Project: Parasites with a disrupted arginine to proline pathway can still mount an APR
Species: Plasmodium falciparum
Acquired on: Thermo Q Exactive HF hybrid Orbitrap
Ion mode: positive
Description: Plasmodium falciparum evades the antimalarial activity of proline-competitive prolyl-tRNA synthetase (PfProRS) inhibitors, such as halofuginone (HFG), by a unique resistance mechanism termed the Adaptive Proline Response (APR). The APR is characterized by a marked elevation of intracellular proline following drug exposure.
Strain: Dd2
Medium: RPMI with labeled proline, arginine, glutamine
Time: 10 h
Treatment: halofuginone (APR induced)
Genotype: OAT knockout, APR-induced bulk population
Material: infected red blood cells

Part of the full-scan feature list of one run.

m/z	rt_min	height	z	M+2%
84.284	6.80	1.9e6	-	-
764.606	6.80	1.5e6	-	-
84.285	6.80	1.5e6	-	-
84.732	6.80	9.9e5	-	-
81.617	6.80	3.9e5	-	-
744.553	6.82	3.2e6	1	-
82.950	6.82	5.3e5	-	-
82.951	6.82	3.8e5	-	-
184.073	6.83	2.7e6	-	-
749.587	6.83	2.4e6	1	6
81.617	6.83	2.0e6	-	-
124.087	6.83	1.6e6	-	-
754.535	6.83	1.4e6	1	-
742.536	6.83	7.6e5	1	-
81.505	6.83	6.9e5	-	-
81.505	6.83	5.1e5	-	-
198.185	6.84	3.4e6	-	-
81.618	6.84	1.7e6	-	-
81.394	6.84	1.2e6	-	-
81.729	6.84	8.6e5	-	-
81.617	6.84	2.9e6	-	-
124.087	6.84	2.2e6	-	-
81.393	6.84	1.6e6	-	-
81.729	6.84	1.2e6	-	-
183.640	6.84	7.1e5	2	-
183.643	6.84	5.2e5	2	-
183.136	6.84	4.3e5	1	-
718.537	6.85	3.5e6	1	-
728.521	6.85	2.1e6	1	-
774.563	6.85	1.2e6	-	-
258.169	6.85	6.5e5	-	-
124.087	6.86	2.2e6	-	-
196.169	6.86	2.8e6	-	-
793.616	6.86	1.1e6	1	10
775.566	6.86	5.9e5	-	-
791.600	6.86	5.6e5	-	-
772.547	6.86	3.8e5	1	-
78.503	6.87	4.8e5	-	-
130.159	6.87	4.5e5	-	-
100.075	6.88	2.9e6	-	-
158.027	6.88	1.2e6	-	-
196.169	6.88	2.8e6	-	-
765.584	6.88	6.2e5	1	6
702.505	6.88	5.5e5	-	-
174.136	6.89	1.9e6	-	-
187.225	6.89	8.5e5	1	-
128.131	6.89	5.5e5	-	-
371.326	6.89	4.5e5	-	-
118.065	6.89	5.8e5	-	-
141.000	6.89	4.9e5	-	-
163.133	6.89	4.3e5	-	-
196.169	6.90	2.9e6	-	-
692.521	6.90	9.8e5	1	12
74.096	6.90	4.3e5	-	-
124.087	6.90	2.9e6	1	-
84.508	6.90	1.1e6	-	-
216.085	6.91	9.7e5	-	-
143.118	6.91	3.7e5	-	-
120.081	6.91	3.8e5	-	-
158.027	6.92	1.6e6	1	-
118.065	6.92	6.7e5	-	-
166.086	6.92	1.9e6	1	-
127.125	6.92	1.6e6	-	-
175.140	6.93	3.9e6	1	-
678.505	6.93	1.8e6	1	9
776.578	6.93	1.1e6	1	-
778.595	6.93	5.5e5	-	-
74.096	6.93	5.1e5	-	-
676.489	6.93	4.3e5	1	-
763.601	6.93	3.8e5	-	-
127.125	6.94	1.7e6	-	-
166.086	6.94	1.7e6	-	-
218.100	6.94	4.9e5	-	-
196.169	6.96	3.1e6	-	-
84.509	6.96	4.0e5	-	-
84.508	6.97	5.9e5	-	-
158.027	6.97	1.4e6	-	-
100.076	6.97	2.6e6	-	-
250.180	6.97	4.1e5	1	-
130.159	6.98	5.6e5	1	-
146.165	6.98	4.6e5	-	-
196.169	6.98	3.1e6	-	-
101.071	6.99	1.1e6	-	-
231.170	7.00	7.2e5	1	-
84.508	7.00	4.4e5	-	-
146.165	7.00	5.2e5	-	-
130.097	7.00	4.6e5	-	-
182.081	7.00	5.8e5	-	-
124.087	7.01	1.9e6	-	-
158.154	7.02	6.7e5	1	-
100.076	7.02	2.5e6	-	-
141.000	7.02	4.8e5	-	-
182.081	7.04	1.1e6	1	-
343.295	7.04	6.5e5	1	-
128.131	7.04	4.5e5	-	-
365.277	7.04	6.2e5	1	-
196.169	7.05	3.1e6	-	-
124.087	7.05	2.5e6	-	-
704.485	7.05	4.5e5	-	-
158.027	7.07	1.3e6	-	-
644.425	7.07	6.8e5	1	7
196.170	7.07	3.1e6	-	-
216.085	7.08	8.4e5	-	-
146.165	7.08	7.5e5	-	-
141.000	7.08	5.0e5	-	-
174.136	7.10	1.4e6	-	-
158.027	7.10	1.3e6	-	-
196.170	7.11	3.0e6	-	-
184.073	7.13	1.2e6	-	-
100.075	7.13	2.6e6	-	-
196.170	7.14	2.9e6	-	-
678.469	7.14	2.1e6	1	9
90.091	7.14	4.0e5	-	-
158.027	7.15	1.2e6	-	-
124.087	7.15	1.1e6	-	-
163.133	7.15	4.5e5	-	-
700.451	7.15	4.4e5	1	-
787.667	7.15	2.7e6	1	11
785.651	7.15	1.9e6	1	-
677.456	7.15	4.9e5	-	-
132.102	7.16	3.1e6	-	-
196.170	7.17	3.0e6	-	-
118.065	7.17	5.5e5	-	-
86.096	7.18	1.2e6	1	-
216.085	7.18	9.7e5	-	-
141.000	7.18	5.6e5	-	-
676.453	7.19	1.3e6	-	-
196.170	7.19	3.2e6	-	-
124.087	7.20	1.1e6	-	-
141.000	7.21	5.5e5	-	-
74.096	7.21	2.9e6	-	-
759.636	7.21	5.9e5	1	-
118.065	7.21	5.6e5	-	-
74.096	7.22	3.3e6	1	-
124.087	7.22	1.0e6	-	-
199.189	7.22	5.4e5	-	-
757.620	7.22	4.7e5	1	-
187.225	7.22	9.3e5	-	-
172.133	7.22	4.0e5	-	-
141.000	7.23	5.0e5	-	-
733.621	7.23	6.4e5	1	12
664.454	7.23	5.8e5	-	-
231.116	7.23	5.8e5	-	-
196.169	7.24	3.3e6	-	-
100.075	7.24	2.8e6	-	-
146.165	7.24	9.8e5	1	-
199.188	7.24	6.1e5	-	-
279.093	7.25	7.0e5	-	-
672.420	7.25	6.8e5	1	-
318.166	7.25	5.2e5	-	-
130.159	7.25	4.9e5	-	-
144.982	7.25	4.8e5	-	-
666.433	7.25	1.2e6	1	7
158.027	7.27	1.3e6	-	-
132.102	7.27	1.1e6	-	-
196.169	7.29	3.2e6	-	-
731.605	7.29	2.7e6	1	9
705.589	7.29	1.2e6	1	11
729.589	7.29	1.0e6	1	-
146.165	7.29	9.6e5	-	-
124.087	7.29	8.8e5	-	-
100.075	7.29	2.7e6	-	-
74.096	7.29	2.9e6	-	-
158.027	7.29	1.4e6	-	-
216.085	7.29	9.5e5	-	-
144.982	7.30	4.6e5	-	-
132.102	7.31	1.9e6	1	-
146.165	7.31	8.6e5	-	-
86.096	7.31	7.5e5	1	-
196.169	7.31	3.2e6	-	-
717.589	7.31	5.0e5	1	10
163.133	7.31	4.4e5	-	-
302.195	7.31	4.0e5	-	-
141.000	7.32	4.8e5	-	-
118.065	7.32	5.4e5	-	-
158.027	7.33	1.5e6	-	-
196.169	7.34	2.9e6	-	-
187.225	7.34	8.0e5	-	-
124.087	7.34	7.7e5	-	-
216.085	7.35	9.0e5	-	-
118.065	7.35	5.4e5	-	-
636.422	7.36	1.4e6	1	8
184.073	7.36	1.2e6	-	-
78.173	7.36	6.3e5	-	-
78.174	7.36	3.8e5	-	-
132.102	7.37	4.7e5	-	-
701.557	7.37	1.8e6	1	-
158.027	7.37	1.3e6	-	-
196.169	7.39	3.1e6	-	-
689.557	7.39	9.9e5	1	9
86.096	7.39	6.4e5	-	-
226.951	7.39	2.8e6	-	-
146.165	7.39	9.0e5	-	-
187.225	7.39	8.5e5	-	-
124.087	7.39	7.6e5	-	-
130.159	7.39	4.8e5	-	-
100.075	7.40	2.7e6	-	-
216.085	7.40	8.2e5	-	-
104.107	7.40	4.8e5	1	-
144.982	7.40	4.3e5	-	-
